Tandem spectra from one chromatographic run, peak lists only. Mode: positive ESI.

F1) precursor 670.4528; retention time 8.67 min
Intense at m/z 670.4503.
Faint at m/z 99.0798 / 117.0902 / 123.0413 / 137.0573 / 175.1331 / 181.0829 / 186.1246 / 197.0786 / 237.1105 / 295.1480 / 329.1535 / 331.2100 / 389.2508 / 447.2885 / 505.3343 / 563.3765 / 621.4156.

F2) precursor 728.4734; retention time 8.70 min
Intense at m/z 728.4739.
Faint at m/z 117.0901 / 123.0407 / 137.0572 / 175.1329 / 186.1227 / 195.0980 / 197.0782 / 211.0936 / 233.1750 / 267.1208 / 329.1539 / 389.2200 / 389.2481 / 447.2866 / 563.3427 / 699.4717 / 699.9725.

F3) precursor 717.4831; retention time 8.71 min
Intense at m/z 115.0748 / 117.0532 / 117.0908 / 123.0411 / 137.0555 / 175.1326 / 233.1739 / 389.2108 / 447.2538 / 505.2994 / 563.3346 / 621.3786 / 679.4232.
Moderate at m/z 157.1203 / 181.0825 / 197.0780 / 237.1075 / 389.2458.

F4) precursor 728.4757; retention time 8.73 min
Intense at m/z 728.4746.
Faint at m/z 117.0907 / 123.0417 / 137.0576 / 175.1325 / 181.0832 / 197.0790 / 209.0786 / 233.1736 / 253.1391 / 255.1193 / 283.1161 / 295.1539 / 329.1526 / 389.2145 / 389.2495 / 447.2959 / 699.4713.

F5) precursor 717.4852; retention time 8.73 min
Intense at m/z 117.0552 / 117.0899 / 123.0407 / 137.0558 / 157.1212 / 175.1328 / 181.0823 / 197.0778 / 329.1538 / 389.2100 / 389.2464 / 447.2536 / 505.2989 / 621.3791.
Moderate at m/z 108.0860 / 115.0736 / 233.1725 / 237.1109.

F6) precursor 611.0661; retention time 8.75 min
Intense at m/z 611.0616.
Moderate at m/z 117.0909 / 123.0415 / 137.0573 / 181.0828.
Faint at m/z 175.1323 / 193.0823 / 195.0995 / 197.0803 / 209.0789 / 237.1090 / 253.1046 / 255.1192 / 325.1595 / 329.1563 / 389.2470 / 393.2038 / 447.2881.

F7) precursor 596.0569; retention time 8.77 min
Intense at m/z 596.0511.
Moderate at m/z 117.0904 / 123.0416 / 193.0835 / 209.0787 / 505.3271.
Faint at m/z 115.0758 / 137.0582 / 175.1325 / 181.0843 / 197.0783 / 233.1748 / 237.1089 / 295.1166 / 295.1530 / 329.1564 / 331.2096 / 389.2476.

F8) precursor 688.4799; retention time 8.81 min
Intense at m/z 117.0911 / 123.0427 / 175.1323 / 329.1552 / 389.2503 / 447.2915 / 505.3290.
Moderate at m/z 115.0750 / 181.0830 / 197.0770 / 209.0780 / 233.1736 / 255.1197 / 325.1605 / 331.2066 / 563.3754 / 621.4146 / 679.4529.

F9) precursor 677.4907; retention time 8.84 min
Intense at m/z 674.1011 / 674.4355 / 674.7689.
Moderate at m/z 87.0440 / 117.0918 / 175.1322 / 675.1042.
Faint at m/z 99.0807 / 123.0418 / 133.0845 / 137.0560 / 157.1213 / 197.0782 / 233.1718 / 237.1096 / 255.1195 / 329.1551 / 675.4426.

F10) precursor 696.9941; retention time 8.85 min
Intense at m/z 117.0909 / 123.0419 / 137.0563 / 175.1330 / 197.0787 / 389.2499 / 447.2889 / 505.3314 / 563.3731.
Moderate at m/z 99.0798 / 115.0749 / 157.1198 / 209.0770 / 211.0937 / 233.1731 / 237.1072 / 255.1201 / 679.4534.

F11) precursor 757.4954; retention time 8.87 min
Intense at m/z 757.4944.
Faint at m/z 117.0909 / 123.0407 / 137.0568 / 157.1205 / 175.1317 / 255.1182 / 389.2163 / 389.2428 / 447.2515 / 447.2902 / 505.2996 / 505.3296 / 563.3389 / 679.4261 / 728.4897 / 728.9938 / 737.4733.

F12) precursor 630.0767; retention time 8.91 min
Intense at m/z 630.0735.
Moderate at m/z 329.1564 / 355.0706.
Faint at m/z 117.0917 / 123.0416 / 137.0557 / 175.1334 / 181.0834 / 195.0975 / 197.0779 / 209.0801 / 237.1088 / 255.1194 / 299.0601 / 389.2486 / 393.2083 / 447.2873 / 625.3724.

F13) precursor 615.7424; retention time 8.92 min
Intense at m/z 615.7347.
Moderate at m/z 117.0921 / 123.0409 / 329.1555 / 389.2469.
Faint at m/z 89.0595 / 137.0560 / 175.1312 / 181.0822 / 197.0792 / 209.0795 / 237.1087 / 253.1060 / 255.1201 / 313.1601 / 447.2837 / 505.3289 / 563.3677.

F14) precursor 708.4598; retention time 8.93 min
Intense at m/z 708.4571.
Faint at m/z 117.0896 / 123.0414 / 123.0799 / 133.0859 / 175.1320 / 177.1139 / 181.0830 / 195.0988 / 197.0784 / 211.0934 / 233.1724 / 237.1088 / 255.1200 / 329.1537 / 337.1661 / 403.1917 / 706.4615.

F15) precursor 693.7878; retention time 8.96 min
Intense at m/z 693.7827.
Moderate at m/z 123.0406.
Faint at m/z 99.0799 / 115.0757 / 117.0902 / 133.0844 / 137.0565 / 175.1322 / 179.0671 / 181.0856 / 193.0829 / 197.0787 / 209.0789 / 223.0921 / 237.1067 / 255.1198 / 329.1568 / 691.3823.

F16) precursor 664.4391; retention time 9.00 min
Intense at m/z 664.4304.
Faint at m/z 87.0460 / 115.0738 / 117.0916 / 123.0410 / 133.0857 / 137.0576 / 175.1293 / 177.1118 / 181.0815 / 193.0816 / 197.0747 / 251.1245 / 329.1540 / 437.2285 / 505.3262 / 661.4159 / 661.4958.

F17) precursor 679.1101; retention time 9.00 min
Intense at m/z 679.1063.
Faint at m/z 87.0443 / 117.0896 / 123.0413 / 133.0858 / 137.0578 / 175.1326 / 197.0780 / 209.0784 / 329.1544 / 389.2483 / 505.3306 / 563.3732 / 655.3886 / 675.9257 / 676.1771 / 676.4317 / 677.4984.

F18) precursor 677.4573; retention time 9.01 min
Intense at m/z 97.0652 / 117.0915 / 123.0421 / 133.0860 / 137.0579 / 175.1312 / 197.0778 / 255.1202 / 329.1526 / 447.2937 / 675.5061.
Moderate at m/z 157.1211 / 177.1124 / 183.0619 / 313.1574 / 389.2506 / 505.3365 / 563.3759.

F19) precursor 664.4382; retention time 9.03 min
Intense at m/z 664.4309.
Faint at m/z 99.0808 / 115.0750 / 117.0920 / 123.0419 / 133.0862 / 137.0574 / 175.1320 / 195.0985 / 197.0785 / 209.0787 / 211.0951 / 237.1130 / 255.1194 / 329.1562 / 447.2900 / 505.3326 / 661.4979.

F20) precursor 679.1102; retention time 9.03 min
Intense at m/z 679.1056.
Faint at m/z 99.0797 / 115.0738 / 117.0908 / 123.0418 / 133.0850 / 137.0558 / 181.0830 / 237.1087 / 255.1189 / 329.1578 / 389.2483 / 447.2923 / 505.3324 / 513.3112 / 563.3709 / 621.4153 / 677.4831.

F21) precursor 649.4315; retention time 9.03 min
Intense at m/z 649.4219.
Faint at m/z 87.0433 / 117.0909 / 123.0398 / 133.0847 / 175.1319 / 177.1129 / 181.0830 / 197.0784 / 209.0747 / 211.0935 / 237.1090 / 255.1189 / 329.1577 / 389.2477 / 393.2126 / 447.2916 / 647.3334.

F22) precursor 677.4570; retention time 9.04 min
Intense at m/z 674.0955 / 674.4322.
Moderate at m/z 117.0910 / 123.0412 / 133.0849 / 137.0588 / 195.0986 / 197.0797 / 211.0950 / 255.1212 / 329.1540 / 369.1888 / 389.2493 / 481.2598 / 505.3292 / 563.3760 / 673.7618 / 675.5207.

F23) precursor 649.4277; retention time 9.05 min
Intense at m/z 649.4217.
Moderate at m/z 117.0910.
Faint at m/z 87.0444 / 123.0415 / 133.0857 / 137.0585 / 175.1327 / 181.0830 / 197.0791 / 251.1228 / 255.1212 / 329.1572 / 389.2501 / 393.2122 / 447.2881 / 505.3307 / 563.3739 / 621.4205.

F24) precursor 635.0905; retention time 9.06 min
Intense at m/z 115.0759 / 117.0908 / 123.0417 / 137.0580 / 175.1321 / 197.0770 / 209.0790 / 255.1223 / 329.1548 / 389.2457 / 632.4016.
Moderate at m/z 133.0854 / 157.1223 / 181.0819 / 447.2827 / 621.4107 / 631.9037 / 633.4659.

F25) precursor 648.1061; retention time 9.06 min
Intense at m/z 115.0755 / 117.0905 / 123.0414 / 175.1323 / 181.0833 / 197.0791 / 255.1194 / 329.1572 / 563.3726.
Moderate at m/z 157.1237 / 209.0765 / 237.1125 / 389.2561 / 393.2095 / 447.2870 / 505.3252 / 644.7517 / 645.4948.

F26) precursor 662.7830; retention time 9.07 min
Intense at m/z 117.0907 / 659.0866 / 659.4208 / 659.7554.
Moderate at m/z 115.0750 / 123.0414 / 137.0564 / 181.0824 / 195.0998 / 197.0770 / 209.0788 / 237.1089 / 255.1160 / 329.1555 / 389.2531 / 447.2913 / 505.3328 / 660.0930.

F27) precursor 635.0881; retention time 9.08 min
Intense at m/z 635.0801.
Moderate at m/z 632.1480.
Faint at m/z 117.0903 / 123.0418 / 133.0840 / 175.1334 / 181.0846 / 193.0811 / 329.1549 / 349.1854 / 389.2464 / 447.2897 / 505.3289 / 563.3672 / 621.4095 / 631.8958 / 632.3956 / 632.6512.

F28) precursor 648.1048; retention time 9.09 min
Intense at m/z 123.0425 / 329.1570 / 644.7444 / 645.0776.
Moderate at m/z 133.0850 / 137.0564 / 181.0821 / 197.0787 / 211.0939 / 255.1166 / 341.1554 / 389.2455 / 393.2086 / 447.2939 / 527.3252 / 644.4122 / 645.4119 / 645.4891.

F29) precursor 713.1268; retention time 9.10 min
Intense at m/z 713.1240.
Faint at m/z 87.0437 / 99.0813 / 115.0749 / 117.0894 / 123.0400 / 133.0850 / 137.0563 / 166.0889 / 175.1318 / 177.1125 / 195.0976 / 197.0765 / 209.0773 / 211.0917 / 233.1740 / 255.1193 / 329.1539.

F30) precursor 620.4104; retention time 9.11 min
Intense at m/z 540.0004 / 620.4020.
Moderate at m/z 331.9504 / 393.9670 / 413.9736 / 415.9680 / 455.9829 / 475.9885 / 477.9838 / 558.0104.
Faint at m/z 117.0899 / 289.9409 / 329.1546 / 351.9558 / 353.9507 / 447.2882 / 457.9812 / 541.0025.

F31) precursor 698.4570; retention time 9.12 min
Intense at m/z 698.4506.
Faint at m/z 99.0799 / 115.0737 / 117.0896 / 123.0405 / 133.0849 / 137.0578 / 157.1214 / 175.1311 / 181.0844 / 193.0832 / 195.0981 / 197.0767 / 209.0757 / 223.0917 / 329.1556 / 349.1799 / 695.4231.

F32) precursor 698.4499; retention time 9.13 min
Intense at m/z 698.4482.
Faint at m/z 89.0597 / 115.0753 / 117.0902 / 123.0406 / 133.0841 / 157.1204 / 175.1319 / 181.0825 / 195.0987 / 209.0769 / 233.1720 / 237.1076 / 253.1026 / 329.1467 / 389.2426 / 447.2791 / 695.7647.

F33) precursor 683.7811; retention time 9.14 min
Intense at m/z 683.7724.
Moderate at m/z 123.0402.
Faint at m/z 99.0793 / 115.0738 / 117.0905 / 133.0839 / 137.0557 / 175.1330 / 181.0826 / 197.0757 / 209.0755 / 223.0908 / 237.1071 / 255.1187 / 329.1534 / 505.3241 / 681.0861 / 681.4259.

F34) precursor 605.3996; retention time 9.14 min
Intense at m/z 605.3911.
Faint at m/z 115.0741 / 117.0903 / 123.0414 / 133.0848 / 137.0563 / 175.1298 / 181.0810 / 209.0775 / 255.1183 / 329.1518 / 389.2485 / 447.2874 / 490.3027 / 505.3241 / 602.4519 / 603.4462 / 603.4713.

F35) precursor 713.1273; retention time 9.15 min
Intense at m/z 713.1233.
Faint at m/z 89.0593 / 99.0803 / 115.0746 / 117.0899 / 123.0416 / 133.0840 / 137.0565 / 175.1308 / 177.1107 / 195.0970 / 197.0762 / 209.0765 / 389.2475 / 447.2876 / 505.3238 / 621.4156 / 679.4479.

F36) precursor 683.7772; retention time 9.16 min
Intense at m/z 683.7731.
Faint at m/z 99.0803 / 115.0740 / 117.0901 / 123.0403 / 133.0852 / 137.0567 / 175.1304 / 177.1104 / 181.0818 / 193.0805 / 197.0763 / 211.0928 / 237.1064 / 253.1037 / 255.1183 / 329.1537 / 505.3239.

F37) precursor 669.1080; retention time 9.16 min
Intense at m/z 669.0980.
Faint at m/z 87.0438 / 89.0585 / 115.0746 / 117.0904 / 123.0422 / 133.0841 / 137.0555 / 175.1320 / 181.0832 / 193.0825 / 195.0965 / 197.0749 / 209.0753 / 237.1066 / 253.1014 / 255.1184 / 666.4263.

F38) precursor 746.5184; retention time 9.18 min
Intense at m/z 117.0902 / 175.1316 / 233.1726 / 389.2454 / 447.2870 / 505.3286.
Moderate at m/z 99.0795 / 115.0754 / 123.0405 / 157.1011 / 157.1218 / 313.1960 / 331.2061 / 448.2896 / 563.3690 / 621.4106 / 679.4483 / 737.4944.

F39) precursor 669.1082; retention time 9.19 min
Intense at m/z 669.1000.
Faint at m/z 99.0800 / 115.0745 / 117.0899 / 123.0414 / 133.0852 / 137.0567 / 175.1321 / 177.1114 / 181.0829 / 195.0997 / 209.0769 / 329.1545 / 389.2462 / 447.2878 / 505.3288 / 563.3699 / 611.3503.

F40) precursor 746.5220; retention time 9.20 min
Intense at m/z 117.0901 / 175.1312 / 389.2481 / 447.2914 / 505.3297 / 563.3727 / 621.4136.
Moderate at m/z 99.0799 / 115.0752 / 123.0407 / 157.1029 / 157.1218 / 197.0768 / 233.1736 / 313.1975 / 331.2082 / 679.4561 / 737.4968.

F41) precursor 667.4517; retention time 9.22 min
Intense at m/z 117.0906 / 123.0407 / 133.0854 / 175.1324 / 389.2497 / 447.2913 / 505.3289 / 563.3739 / 663.7612 / 664.0935 / 664.4250.
Moderate at m/z 108.0855 / 115.0757 / 137.0573 / 181.0815 / 233.1736 / 237.1098 / 251.1269.

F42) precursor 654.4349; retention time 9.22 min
Intense at m/z 654.4273.
Faint at m/z 89.0589 / 117.0909 / 123.0423 / 133.0861 / 137.0573 / 157.1230 / 175.1309 / 177.1118 / 181.0825 / 197.0784 / 197.1131 / 237.1098 / 349.1788 / 447.2872 / 505.3254 / 563.3652 / 625.3715.

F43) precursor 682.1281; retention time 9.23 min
Intense at m/z 678.4359 / 678.7695 / 679.1032.
Moderate at m/z 115.0760 / 117.0916 / 123.0425 / 137.0574 / 181.0830 / 197.0788 / 209.0759 / 255.1196 / 389.2491 / 447.2909 / 505.3317 / 563.3695 / 621.4123 / 669.4037 / 679.4388.

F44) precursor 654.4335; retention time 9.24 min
Intense at m/z 654.4277.
Faint at m/z 87.0440 / 99.0804 / 115.0751 / 117.0904 / 123.0410 / 137.0578 / 181.0838 / 195.1009 / 197.0775 / 349.1803 / 389.2467 / 447.2825 / 476.2904 / 505.3292 / 509.2891 / 563.3728 / 621.4065.

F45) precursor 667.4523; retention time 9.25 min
Intense at m/z 663.7590 / 664.0929 / 664.4317.
Moderate at m/z 115.0745 / 117.0903 / 123.0421 / 137.0573 / 175.1309 / 195.0968 / 197.0788 / 255.1192 / 329.1548 / 371.2408 / 389.2487 / 447.2898 / 505.3333 / 563.3728 / 664.7610.

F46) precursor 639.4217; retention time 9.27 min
Intense at m/z 639.4170.
Faint at m/z 87.0442 / 99.0794 / 115.0748 / 117.0908 / 123.0411 / 133.0859 / 137.0569 / 157.1213 / 175.1320 / 181.0821 / 195.0982 / 389.2465 / 396.2398 / 447.2929 / 505.3302 / 581.3442 / 635.9022.

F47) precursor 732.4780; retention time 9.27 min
Intense at m/z 732.4751.
Faint at m/z 89.0593 / 115.0749 / 117.0908 / 123.0426 / 133.0847 / 137.0572 / 157.1204 / 175.1335 / 177.1118 / 181.0825 / 197.0768 / 209.0762 / 233.1754 / 329.1542 / 389.2519 / 415.1908 / 637.4135.

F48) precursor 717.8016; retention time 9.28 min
Intense at m/z 717.7995.
Faint at m/z 89.0601 / 99.0803 / 115.0760 / 117.0903 / 123.0418 / 133.0849 / 137.0564 / 157.1207 / 175.1319 / 177.1128 / 181.0828 / 197.0782 / 209.0767 / 255.1174 / 439.2677 / 463.2847 / 716.2055.

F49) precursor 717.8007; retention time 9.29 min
Intense at m/z 717.7986.
Faint at m/z 87.0428 / 89.0597 / 115.0741 / 117.0901 / 123.0408 / 133.0859 / 137.0565 / 144.0766 / 175.1317 / 177.1110 / 181.0825 / 197.0776 / 209.0767 / 233.1734 / 715.5380 / 715.9485 / 716.1973.

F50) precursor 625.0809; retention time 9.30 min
Intense at m/z 622.0230.
Moderate at m/z 540.0009 / 623.0257.
Faint at m/z 393.9678 / 455.9825 / 475.9882 / 477.9852 / 558.0120 / 625.0742.

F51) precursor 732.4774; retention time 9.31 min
Intense at m/z 732.4738.
Faint at m/z 99.0790 / 117.0898 / 123.0422 / 133.0855 / 137.0567 / 157.1205 / 175.1316 / 181.0831 / 197.0772 / 209.0770 / 233.1725 / 237.1057 / 255.1200 / 311.1438 / 389.2498 / 505.3300 / 688.1148.

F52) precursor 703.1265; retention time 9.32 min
Intense at m/z 703.1221.
Faint at m/z 87.0442 / 99.0794 / 115.0744 / 117.0906 / 123.0414 / 133.0858 / 137.0564 / 157.1212 / 175.1318 / 177.1108 / 181.0822 / 195.0992 / 197.0767 / 209.0777 / 255.1184 / 329.1548 / 701.5243.

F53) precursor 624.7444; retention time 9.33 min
Intense at m/z 622.0227.
Moderate at m/z 540.0007 / 623.0259.
Faint at m/z 393.9666 / 475.9895 / 477.9849 / 558.0102 / 624.7403.

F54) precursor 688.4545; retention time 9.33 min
Intense at m/z 688.4466.
Faint at m/z 99.0803 / 115.0743 / 117.0906 / 123.0407 / 133.0843 / 137.0560 / 175.1314 / 177.1126 / 181.0822 / 195.0980 / 209.0760 / 211.0915 / 233.1722 / 237.1085 / 255.1185 / 329.1528 / 369.1879.

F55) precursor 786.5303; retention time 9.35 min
Intense at m/z 786.5292.
Faint at m/z 99.0802 / 115.0744 / 117.0904 / 123.0409 / 157.1026 / 157.1205 / 175.1311 / 186.1231 / 233.1728 / 389.2472 / 447.2866 / 505.3286 / 506.3318 / 563.3710 / 621.4138 / 679.4542 / 737.4968.

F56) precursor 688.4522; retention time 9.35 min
Intense at m/z 688.4460.
Faint at m/z 99.0813 / 115.0749 / 117.0905 / 123.0417 / 133.0849 / 137.0564 / 157.1208 / 175.1316 / 177.1099 / 193.0824 / 197.0759 / 233.1729 / 255.1177 / 295.1485 / 329.1544 / 447.2869 / 685.4231.

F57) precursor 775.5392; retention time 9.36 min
Intense at m/z 117.0900 / 175.1311 / 389.2469 / 447.2872 / 505.3303 / 563.3681 / 621.4103.
Moderate at m/z 99.0800 / 115.0748 / 133.0846 / 157.1207 / 233.1734 / 331.2070 / 448.2908 / 564.3709 / 679.4522 / 717.4683 / 737.4956.

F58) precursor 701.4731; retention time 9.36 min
Intense at m/z 697.7761 / 698.1132 / 698.4420.
Moderate at m/z 99.0804 / 115.0755 / 117.0903 / 123.0407 / 133.0858 / 157.1210 / 175.1324 / 197.0772 / 255.1177 / 329.1554 / 389.2500 / 447.2890 / 679.4517 / 698.7807 / 699.5347.

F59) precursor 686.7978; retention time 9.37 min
Intense at m/z 117.0899 / 683.4356.
Moderate at m/z 99.0812 / 115.0752 / 123.0410 / 137.0562 / 175.1320 / 181.0824 / 197.0771 / 209.0757 / 233.1717 / 253.1041 / 255.1185 / 329.1550 / 447.2889 / 683.1039 / 683.6856 / 683.7701.

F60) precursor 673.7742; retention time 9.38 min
Intense at m/z 673.7692.
Moderate at m/z 672.1704.
Faint at m/z 89.0587 / 108.0838 / 117.0890 / 123.0397 / 133.0853 / 157.1188 / 175.1297 / 181.0815 / 197.0766 / 233.1709 / 329.1526 / 389.2412 / 447.2888 / 505.3204 / 563.3646 / 671.9176.

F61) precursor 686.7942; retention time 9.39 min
Intense at m/z 683.1036 / 683.4317 / 683.7676.
Moderate at m/z 115.0751 / 117.0898 / 123.0391 / 175.1315 / 193.0824 / 195.0993 / 255.1188 / 329.1541 / 355.0678 / 389.2451 / 447.2881 / 505.3257 / 563.3658 / 679.4491 / 684.1033.

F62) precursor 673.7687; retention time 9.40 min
Intense at m/z 673.7629.
Moderate at m/z 672.1631.
Faint at m/z 99.0786 / 115.0735 / 117.0888 / 123.0395 / 133.0834 / 137.0544 / 157.1189 / 175.1298 / 197.0754 / 329.1506 / 389.2396 / 447.2773 / 505.3192 / 563.3605 / 621.4034 / 671.9128.

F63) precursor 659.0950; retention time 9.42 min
Intense at m/z 659.0891.
Faint at m/z 89.0575 / 115.0734 / 117.0892 / 123.0391 / 133.0838 / 175.1290 / 177.1096 / 181.0808 / 197.0757 / 233.1697 / 237.1054 / 341.1504 / 389.2396 / 447.2824 / 505.3229 / 523.2976 / 563.3622.

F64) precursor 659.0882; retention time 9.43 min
Intense at m/z 659.0833.
Faint at m/z 99.0777 / 115.0717 / 117.0878 / 123.0386 / 137.0535 / 175.1283 / 181.0791 / 197.0727 / 255.1140 / 329.1468 / 363.1904 / 389.2408 / 447.2794 / 505.3191 / 563.3578 / 621.3983 / 657.4865.

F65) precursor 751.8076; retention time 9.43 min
Intense at m/z 751.8054.
Faint at m/z 89.0570 / 99.0780 / 115.0721 / 117.0879 / 123.0384 / 133.0828 / 144.0735 / 157.1169 / 166.0873 / 175.1269 / 177.1069 / 181.0776 / 197.0729 / 447.2752 / 593.3632 / 697.4280 / 697.7645.

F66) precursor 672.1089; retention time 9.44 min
Intense at m/z 668.7483 / 669.0842.
Moderate at m/z 99.0774 / 117.0879 / 123.0403 / 175.1295 / 181.0775 / 209.0711 / 237.1040 / 255.1132 / 329.1488 / 389.2393 / 447.2780 / 505.3142 / 563.3563 / 621.3997 / 668.4142 / 669.4185.

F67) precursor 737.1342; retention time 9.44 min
Intense at m/z 737.1300.
Faint at m/z 87.0421 / 89.0574 / 99.0786 / 115.0728 / 117.0892 / 123.0378 / 133.0823 / 144.0728 / 157.1185 / 175.1271 / 177.1077 / 181.0775 / 233.1688 / 255.1150 / 419.2447 / 667.4048 / 683.0872.

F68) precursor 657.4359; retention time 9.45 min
Intense at m/z 117.0878 / 123.0384 / 505.3164 / 654.0743 / 654.4063.
Moderate at m/z 133.0802 / 175.1283 / 195.0933 / 237.1053 / 341.1483 / 389.2412 / 447.2787 / 454.2715 / 512.3116 / 563.3607 / 621.4023 / 653.3830 / 654.7359.

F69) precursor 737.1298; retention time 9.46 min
Intense at m/z 737.1266.
Faint at m/z 87.0409 / 89.0573 / 99.0781 / 115.0724 / 117.0871 / 123.0384 / 133.0821 / 157.1175 / 175.1268 / 177.1078 / 181.0792 / 193.0779 / 197.0735 / 233.1670 / 255.1106 / 403.1811 / 405.2350.

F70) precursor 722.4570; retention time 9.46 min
Intense at m/z 722.4523.
Faint at m/z 89.0572 / 99.0772 / 115.0724 / 117.0873 / 123.0383 / 133.0820 / 157.1179 / 175.1268 / 177.1074 / 197.0729 / 329.1466 / 349.1722 / 447.2762 / 719.4374 / 719.6838 / 719.9346 / 720.1886.

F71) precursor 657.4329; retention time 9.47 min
Intense at m/z 653.7393 / 654.0714 / 654.4057.
Moderate at m/z 115.0724 / 117.0868 / 123.0369 / 175.1282 / 181.0770 / 223.0862 / 237.1005 / 255.1106 / 329.1478 / 389.2374 / 447.2786 / 505.3187 / 563.3580 / 653.3928 / 654.7335.

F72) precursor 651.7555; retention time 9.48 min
Intense at m/z 117.0877 / 175.1272 / 389.2388 / 447.2757 / 649.8951 / 650.1472.
Moderate at m/z 115.0717 / 123.0387 / 181.0774 / 193.0770 / 197.0720 / 233.1688 / 329.1447 / 331.2025 / 363.1868 / 505.3181 / 563.3591 / 621.3982.

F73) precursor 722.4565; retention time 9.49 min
Intense at m/z 722.4537.
Faint at m/z 87.0420 / 89.0577 / 99.0779 / 115.0720 / 117.0881 / 123.0376 / 133.0827 / 137.0541 / 157.1186 / 175.1274 / 177.1077 / 181.0766 / 197.0713 / 719.4400 / 719.6823 / 719.9371 / 720.1971.

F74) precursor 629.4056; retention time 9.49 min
Intense at m/z 629.3981.
Moderate at m/z 627.8849.
Faint at m/z 115.0720 / 117.0871 / 123.0383 / 133.0811 / 157.1176 / 175.1276 / 181.0789 / 195.0929 / 237.1012 / 329.1460 / 389.2396 / 391.2189 / 447.2823 / 505.3214 / 563.3591 / 621.3916.

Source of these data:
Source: Mus musculus
Instrument: maXis
Preparation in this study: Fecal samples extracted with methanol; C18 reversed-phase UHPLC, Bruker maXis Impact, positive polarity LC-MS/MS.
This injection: extract: methanol; method: C18 RP-UHPLC, positive mode, maXis Impact; material: feces
Data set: SEED Mouse Fecal
